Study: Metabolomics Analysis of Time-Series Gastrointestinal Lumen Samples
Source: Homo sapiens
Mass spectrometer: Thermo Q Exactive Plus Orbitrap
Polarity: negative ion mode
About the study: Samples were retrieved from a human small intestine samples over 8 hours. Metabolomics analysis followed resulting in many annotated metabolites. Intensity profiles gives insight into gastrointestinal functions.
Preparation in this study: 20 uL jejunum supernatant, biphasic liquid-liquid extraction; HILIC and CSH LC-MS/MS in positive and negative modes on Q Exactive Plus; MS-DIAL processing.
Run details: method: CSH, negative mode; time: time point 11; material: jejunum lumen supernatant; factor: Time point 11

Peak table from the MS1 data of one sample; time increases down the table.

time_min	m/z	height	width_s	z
5.18	612.5187	3.2e5	4	-
5.18	552.4978	2.6e5	5	1
5.18	310.9010	1.9e5	13	-
5.18	615.4933	1.2e5	3	-
5.19	233.9229	1.7e5	15	-
5.19	598.5034	1.3e5	3	-
5.19	142.0394	1.0e5	10	-
5.19	445.2199	2.5e5	14	-
5.19	447.2168	1.3e5	4	-
5.20	776.5428	1.4e5	4	-
5.22	426.9317	9.7e4	5	-
5.22	208.9334	6.3e5	14	-
5.22	286.9108	4.4e5	13	-
5.22	211.2256	2.3e5	9	-
5.22	300.9111	1.0e5	2	-
5.23	288.9076	2.1e5	7	-
5.23	175.9516	1.0e5	4	-
5.23	292.9448	1.0e5	11	-
5.25	210.9303	3.7e5	15	-
5.25	119.0235	1.0e5	1	-
5.25	370.8673	1.1e5	3	-
5.26	137.0258	1.4e5	4	-
5.26	240.9444	9.2e4	7	-
5.26	483.3256	4.2e5	15	1
5.26	508.3476	2.1e5	9	-
5.26	212.0470	1.8e5	4	-
5.26	493.3585	1.6e5	1	-
5.26	344.1343	1.5e5	3	-
5.27	334.1055	1.3e5	2	-
5.27	330.9985	1.1e5	2	-
5.29	439.2818	2.1e5	12	-
5.29	906.6201	1.3e5	3	-
5.29	276.9419	1.2e5	2	-
5.29	481.3288	9.4e5	15	1
5.29	437.3177	1.2e5	3	-
5.29	156.9957	9.9e4	2	-
5.30	212.1334	8.4e5	1	-
5.30	213.0886	1.8e5	3	-
5.30	212.1065	1.1e5	7	-
5.30	212.1271	8.1e5	3	-
5.31	396.8750	9.4e4	2	-
5.31	904.6170	6.9e5	4	1
5.31	590.4905	2.8e5	3	1
5.31	441.2790	9.7e4	2	-
5.32	215.0812	9.9e4	5	-
5.33	212.0375	1.4e5	3	-
5.34	558.4636	2.0e5	4	1
5.35	742.5822	2.8e5	4	1
5.35	297.9963	1.5e5	4	-
5.36	778.5589	6.5e5	4	1
5.36	802.6033	3.3e5	4	1
5.36	137.0258	1.3e5	7	-
5.37	798.6002	9.4e5	4	1
5.37	292.8903	2.2e5	15	-
5.37	910.6270	1.2e5	2	-
5.38	139.0054	5.5e5	10	-
5.38	213.1340	1.6e5	17	-
5.38	336.9631	1.2e5	6	-
5.38	118.0282	1.7e5	3	-
5.38	137.0258	1.1e5	2	-
5.38	455.0125	1.0e5	2	-
5.39	358.1499	9.3e5	6	-
5.39	433.3338	7.0e5	6	-
5.39	449.3109	6.5e5	5	1
5.39	381.3724	4.8e5	4	-
5.39	419.3183	3.9e5	6	-
5.39	344.1343	3.4e5	7	-
5.39	230.0478	2.9e5	6	-
5.39	256.2351	2.4e5	7	-
5.39	577.4127	2.2e5	6	-
5.39	294.1783	2.0e5	2	-
5.39	269.0874	1.9e5	4	-
5.39	197.0472	1.9e5	10	-
5.39	533.4043	1.5e5	2	-
5.39	287.9933	1.4e5	4	-
5.39	440.9475	1.3e5	3	-
5.39	221.1535	1.1e5	4	-
5.39	381.0076	1.1e5	7	-
5.39	403.3051	1.0e5	7	-
5.39	496.8884	9.6e4	10	-
5.40	445.3522	2.9e5	7	1
5.40	171.1376	1.9e5	6	-
5.40	404.8958	1.6e5	4	-
5.40	418.9116	1.4e5	4	-
5.40	415.3055	1.1e5	3	-
5.40	126.3433	1.1e5	5	-
5.40	211.2258	4.0e5	2	-
5.40	135.0342	2.7e5	7	-
5.40	286.1106	1.9e5	2	-
5.40	336.9087	1.5e5	4	-
5.41	212.9265	3.7e5	5	-
5.41	166.0314	3.3e5	7	-
5.41	393.2832	3.1e5	10	-
5.41	862.6058	3.0e5	4	1
5.41	434.3370	2.0e5	5	-
5.41	359.1520	1.9e5	5	-
5.41	394.2614	1.9e5	3	-
5.41	393.2945	1.8e5	7	-
5.41	256.0818	1.3e5	6	-
5.41	382.3758	1.2e5	3	-
